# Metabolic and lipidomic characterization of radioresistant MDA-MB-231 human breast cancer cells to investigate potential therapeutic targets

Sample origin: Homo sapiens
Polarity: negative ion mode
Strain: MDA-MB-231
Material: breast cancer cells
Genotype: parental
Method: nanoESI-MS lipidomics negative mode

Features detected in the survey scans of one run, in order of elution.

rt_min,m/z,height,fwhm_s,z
1.71,550.2,3.5e3,5,-
1.71,613.3,3.3e3,6,-
1.71,889.6,2.9e3,10,-
1.71,626.5,2.2e3,2,-
1.71,626.3,2.2e3,4,-
1.71,778.6,2.1e3,7,-
1.71,615.9,4.4e3,5,-
1.71,576.1,4.0e3,5,-
1.71,614.9,2.5e3,3,-
1.71,1066.6,2.5e3,3,-
1.71,512.3,2.5e3,11,-
1.71,622.8,2.3e3,8,-
1.71,820.2,2.3e3,3,-
1.71,764.6,2.2e3,6,-
1.71,1041.7,2.1e3,1,-
1.71,776.6,2.5e3,6,-
1.71,762.4,2.3e3,7,-
1.72,583.5,4.1e3,5,-
1.72,556.9,4.1e3,3,-
1.72,560.2,3.9e3,6,-
1.72,784.5,3.7e3,6,-
1.72,809.2,3.6e3,3,-
1.72,758.7,3.1e3,2,-
1.72,862.8,2.7e3,2,-
1.72,508.5,2.5e3,3,-
1.72,819.1,2.4e3,1,-
1.72,719.6,2.4e3,3,-
1.72,617.3,2.4e3,2,-
1.72,507.3,2.1e3,5,-
1.72,886.8,4.4e3,4,-
1.72,611.9,3.9e3,8,-
1.72,588.7,3.8e3,18,-
1.72,618.2,3.1e3,3,1
1.72,579.9,2.9e3,2,-
1.72,835.2,2.6e3,4,-
1.72,640.1,2.3e3,3,-
1.72,722.7,2.2e3,3,-
1.72,831.8,2.2e3,3,-
1.72,816.5,2.2e3,4,-
1.72,807.7,4.7e3,3,1
1.72,758.3,4.5e3,4,-
1.72,583.7,3.8e3,5,-
1.72,819.4,3.5e3,1,-
1.72,593.4,3.3e3,1,-
1.72,617.2,3.2e3,9,-
1.72,597.3,3.0e3,5,-
1.72,834.6,2.5e3,2,-
1.72,597.9,2.5e3,6,-
1.72,1064.7,2.5e3,5,1
1.72,1040.3,2.4e3,2,1
1.72,1041.2,2.4e3,4,-
1.72,844.6,2.4e3,4,-
1.72,1063.6,2.3e3,6,-
1.72,732.5,2.2e3,3,-
1.72,616.8,2.1e3,1,-
1.72,484.3,2.1e3,3,-
1.72,863.6,5.1e3,3,1
1.72,568.7,3.7e3,1,-
1.72,835.9,3.5e3,4,-
1.72,614.3,3.3e3,5,-
1.72,633.2,3.0e3,6,-
1.72,632.0,2.5e3,1,-
1.72,598.4,2.3e3,1,-
1.72,624.4,2.2e3,4,-
1.73,789.6,5.5e3,6,-
1.73,578.2,5.3e3,9,-
1.73,592.3,5.0e3,7,-
1.73,610.3,4.7e3,4,-
1.73,808.8,4.0e3,2,-
1.73,718.6,3.8e3,4,-
1.73,758.5,3.6e3,3,-
1.73,580.5,3.3e3,5,-
1.73,836.5,3.3e3,5,1
1.73,576.2,3.2e3,1,-
1.73,810.6,3.2e3,10,1
1.73,862.5,3.1e3,1,-
1.73,1066.8,3.0e3,2,1
1.73,750.6,2.7e3,1,1
1.73,549.4,2.5e3,3,-
1.73,811.6,2.4e3,5,-
1.73,580.9,2.4e3,4,-
1.73,1012.7,2.2e3,5,-
1.73,616.2,5.6e3,7,1
1.73,595.2,5.5e3,4,-
1.73,511.1,5.3e3,4,-
1.73,608.6,4.9e3,4,-
1.73,808.1,4.7e3,5,-
1.73,808.2,4.1e3,4,-
1.73,818.6,4.0e3,2,-
1.73,550.2,3.7e3,4,-
1.73,560.5,3.6e3,5,-
1.73,784.7,2.9e3,4,-
1.73,633.0,2.9e3,5,-
1.73,833.6,2.8e3,4,-
1.73,1040.9,2.5e3,2,1
1.73,533.4,2.5e3,14,-
1.73,579.6,2.5e3,3,-
1.73,812.5,2.3e3,5,-
1.73,791.5,2.3e3,7,-
1.73,775.6,2.3e3,2,-
1.73,776.7,2.2e3,3,-
1.73,773.8,2.1e3,3,-
1.73,835.6,5.2e3,2,1
1.73,568.3,4.7e3,5,1
1.73,759.6,4.5e3,3,-
1.73,818.4,4.2e3,4,-
1.73,509.4,3.9e3,4,-
1.73,600.3,3.1e3,5,-
1.73,551.3,2.9e3,1,-
1.73,864.6,2.6e3,5,1
1.73,807.0,2.6e3,3,-
1.73,722.5,2.5e3,3,-
1.73,599.7,2.4e3,5,-
1.73,774.6,2.3e3,4,-
1.73,857.5,2.3e3,2,1
1.73,599.3,2.3e3,5,-
1.73,773.4,2.2e3,1,-
1.73,600.8,2.2e3,5,-
1.73,641.5,2.1e3,4,-
1.87,509.8,4.4e3,8,-
1.87,578.8,4.0e3,6,-
1.87,748.2,3.8e3,6,-
1.87,511.8,3.5e3,9,-
1.87,569.0,3.5e3,5,-
1.87,552.9,2.2e3,5,-
1.87,539.9,3.9e3,5,-
1.87,592.7,3.7e3,9,-
1.87,580.6,2.8e3,5,-
1.87,791.4,2.4e3,5,-
1.87,783.6,2.3e3,4,-
1.87,511.4,3.4e3,6,-
1.87,512.1,2.7e3,3,-
1.87,575.8,2.6e3,0,-
1.87,550.9,2.3e3,8,-
1.87,861.4,2.3e3,8,-
1.87,833.4,2.2e3,4,-
1.87,776.3,2.1e3,7,-
1.87,534.3,3.9e3,10,-
1.87,836.4,3.5e3,5,-
1.87,835.3,3.0e3,2,-
1.87,758.0,2.9e3,1,-
1.87,549.9,2.7e3,2,-
1.87,569.4,2.5e3,1,-
1.87,783.7,2.3e3,4,-
1.87,1038.3,2.1e3,6,-
1.88,610.9,5.1e3,6,-
1.88,578.3,5.0e3,5,-
1.88,577.6,3.9e3,3,-
1.88,863.5,3.6e3,1,-
1.88,818.6,3.4e3,5,-
1.88,560.6,5.3e3,2,-
1.88,568.0,4.4e3,6,-
1.88,748.5,4.2e3,6,-
1.88,597.2,3.0e3,5,-
1.88,593.2,2.9e3,2,-
1.88,1036.7,2.5e3,1,-
1.88,581.7,2.4e3,8,-
1.88,600.7,2.2e3,6,-
1.88,818.4,5.2e3,6,-
1.88,611.3,4.7e3,1,-
1.88,607.8,4.1e3,7,-
1.88,575.9,3.9e3,2,-
1.88,889.5,2.6e3,5,-
1.88,641.9,2.5e3,6,-
1.88,635.9,2.4e3,2,-
1.88,832.1,2.3e3,8,-
1.88,1086.7,2.2e3,3,1
1.88,1067.2,2.2e3,5,1
1.88,509.0,5.4e3,6,-
1.88,557.0,4.6e3,7,-
1.88,511.1,4.6e3,5,-
1.88,863.9,4.2e3,5,-
1.88,510.1,3.7e3,7,-
1.88,616.6,3.1e3,6,-
1.88,831.6,3.0e3,4,-
1.88,1064.4,2.8e3,6,-
1.88,846.5,2.8e3,4,1
1.88,764.5,2.7e3,3,1
1.88,618.9,2.3e3,5,-
1.88,746.4,2.2e3,6,-
1.88,745.5,2.2e3,7,-
1.88,635.1,2.1e3,7,-
1.88,807.3,5.1e3,4,-
1.88,596.5,4.8e3,5,-
1.88,609.8,4.1e3,2,-
1.88,606.3,3.5e3,6,-
1.88,833.6,3.3e3,5,1
1.88,639.9,3.2e3,3,-
1.88,632.0,2.9e3,10,-
1.88,808.8,2.9e3,6,-
1.88,1065.8,2.7e3,3,-
1.88,533.9,2.6e3,4,-
1.88,831.3,2.4e3,10,-
1.88,791.6,2.2e3,3,-
1.88,1067.9,2.2e3,6,-
1.88,484.1,2.1e3,4,-
1.88,831.0,2.1e3,5,-
1.88,631.7,2.0e3,3,-
1.89,567.4,4.1e3,8,-
1.89,596.9,3.3e3,2,-
